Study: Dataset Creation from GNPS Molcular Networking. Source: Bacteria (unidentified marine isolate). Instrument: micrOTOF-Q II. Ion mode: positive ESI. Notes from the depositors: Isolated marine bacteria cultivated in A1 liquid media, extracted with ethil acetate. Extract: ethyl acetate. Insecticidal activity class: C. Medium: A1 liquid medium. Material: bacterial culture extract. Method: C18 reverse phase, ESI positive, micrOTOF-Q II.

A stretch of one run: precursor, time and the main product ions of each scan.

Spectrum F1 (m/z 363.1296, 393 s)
mzs <- c(96.0405, 97.0457, 102.0848, 114.0512, 118.0597, 130.0669, 131.0655, 143.0698, 147.0937, 252.0564, 256.0975, 288.1438, 299.1703, 301.1467, 302.1284, 313.0803, 343.1204, 344.1674, 346.1916, 361.1251, 361.2502, 363.1341)
intensities <- c(11, 2, 1, 1, 4, 1, 1, 1, 1, 1, 1, 1, 1, 1, 1, 1, 1, 1, 1, 1, 1, 100)

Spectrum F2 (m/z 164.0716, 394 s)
mzs <- c(85.0060, 89.0129, 94.0583, 95.0480, 96.0022, 103.0499, 105.0044, 105.0767, 106.0645, 107.0715, 107.1206, 108.8594, 111.0224, 115.0506, 122.0518, 123.0831, 133.0711, 135.0392, 149.0495)
intensities <- c(48, 5, 66, 45, 6, 55, 27, 100, 54, 21, 14, 20, 43, 55, 37, 45, 47, 57, 57)

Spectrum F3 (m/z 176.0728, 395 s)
mzs <- c(91.0486, 102.0456, 103.0520, 104.0511, 105.0529, 106.0610, 128.0475, 129.0489, 130.0641, 131.0665, 133.0484, 134.0774, 158.0591, 159.0840, 161.0467, 162.0381)
intensities <- c(4, 8, 59, 32, 7, 3, 8, 3, 100, 11, 6, 2, 15, 3, 6, 2)

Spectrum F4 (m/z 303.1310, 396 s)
mzs <- c(94.0647, 96.0766, 106.0622, 107.0503, 110.0600, 123.0694, 124.0758, 130.0614, 134.0589, 135.0635, 140.0547, 152.0697, 153.0701, 167.0578, 169.0884, 265.1007, 283.1080, 284.1093, 285.1186, 286.1265, 301.1184, 303.1314)
intensities <- c(5, 6, 17, 12, 3, 5, 14, 6, 100, 9, 3, 35, 3, 6, 3, 5, 82, 47, 37, 10, 10, 61)

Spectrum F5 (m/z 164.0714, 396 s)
mzs <- c(89.0307, 94.0529, 95.0507, 103.0544, 105.0660, 106.0752, 108.0386, 115.0553, 117.0562, 120.0419, 146.0673, 149.0437)
intensities <- c(12, 11, 6, 7, 100, 16, 25, 29, 11, 45, 8, 8)

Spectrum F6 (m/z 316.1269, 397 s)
mzs <- c(102.0489, 102.0913, 104.0468, 128.0478, 130.0656, 131.0667, 132.0457, 133.0490, 146.0650, 156.0402, 158.0599, 159.0738, 253.1008, 254.1057, 270.1228, 271.1154, 280.1012, 297.1486, 298.1204, 299.1204, 300.1196, 314.1310)
intensities <- c(6, 8, 8, 7, 58, 7, 8, 6, 11, 5, 15, 7, 11, 5, 34, 5, 11, 9, 100, 29, 11, 8)

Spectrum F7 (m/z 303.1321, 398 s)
mzs <- c(96.0760, 106.0621, 107.0535, 110.0609, 123.0673, 124.0772, 130.0623, 134.0588, 135.0625, 140.0616, 152.0717, 153.0721, 169.0940, 267.1061, 283.1084, 284.1118, 285.1202, 286.1159, 301.1229, 303.1326)
intensities <- c(7, 15, 11, 2, 4, 10, 4, 100, 9, 3, 32, 3, 4, 2, 48, 22, 23, 5, 4, 31)

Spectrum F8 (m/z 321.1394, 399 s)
mzs <- c(97.0219, 103.0501, 106.0646, 115.0379, 120.0735, 123.0784, 130.0663, 131.0615, 132.0647, 133.0667, 146.0636, 147.0919, 148.0908, 319.0744, 319.1478, 321.1370)
intensities <- c(4, 3, 3, 3, 8, 3, 7, 4, 12, 3, 3, 100, 6, 3, 2, 14)

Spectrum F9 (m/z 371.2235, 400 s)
mzs <- c(107.0454, 108.0410, 130.0752, 131.0652, 135.0905, 158.0757, 240.1184, 241.1309, 265.1015, 267.1290, 270.1642, 280.7642, 285.1448, 287.1544, 291.0471, 312.1926, 322.1255, 326.1572, 329.0266, 353.2403, 354.1760, 369.1590)
intensities <- c(40, 38, 50, 28, 28, 24, 32, 24, 27, 36, 24, 33, 28, 25, 29, 26, 44, 38, 72, 28, 62, 100)

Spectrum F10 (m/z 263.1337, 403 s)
mzs <- c(91.0477, 92.0469, 100.0703, 102.0476, 103.0553, 104.0537, 105.0623, 106.0636, 107.0483, 108.0486, 113.0451, 119.0451, 120.0771, 121.0840, 122.0675, 123.0829, 129.0545, 130.0609, 131.0625, 136.0766, 143.0736, 261.1257)
intensities <- c(15, 3, 6, 4, 30, 4, 4, 6, 100, 17, 3, 10, 47, 5, 3, 4, 4, 7, 6, 14, 3, 14)

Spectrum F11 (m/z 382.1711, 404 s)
mzs <- c(91.0464, 100.0781, 103.0516, 112.0167, 117.0523, 130.0631, 144.0375, 149.0705, 158.0638, 159.0622, 247.0891, 274.0714, 277.1146, 288.1239, 338.1641, 345.1368, 353.1073, 364.1683, 365.1308, 379.1297, 380.1559, 382.1661)
intensities <- c(6, 3, 6, 3, 3, 25, 3, 3, 17, 19, 4, 4, 5, 4, 3, 3, 4, 5, 5, 4, 8, 100)

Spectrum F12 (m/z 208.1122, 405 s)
mzs <- c(92.0445, 94.0634, 95.0570, 96.0508, 97.0598, 98.0672, 100.0653, 103.0462, 105.0574, 106.0534, 107.0663, 110.0737, 119.0616, 120.0626, 121.0748, 122.0762, 130.0671, 134.0711, 148.1033, 151.0728, 166.0917, 190.0965)
intensities <- c(14, 13, 20, 24, 40, 46, 13, 21, 18, 39, 17, 54, 12, 16, 84, 100, 13, 18, 13, 13, 35, 22)
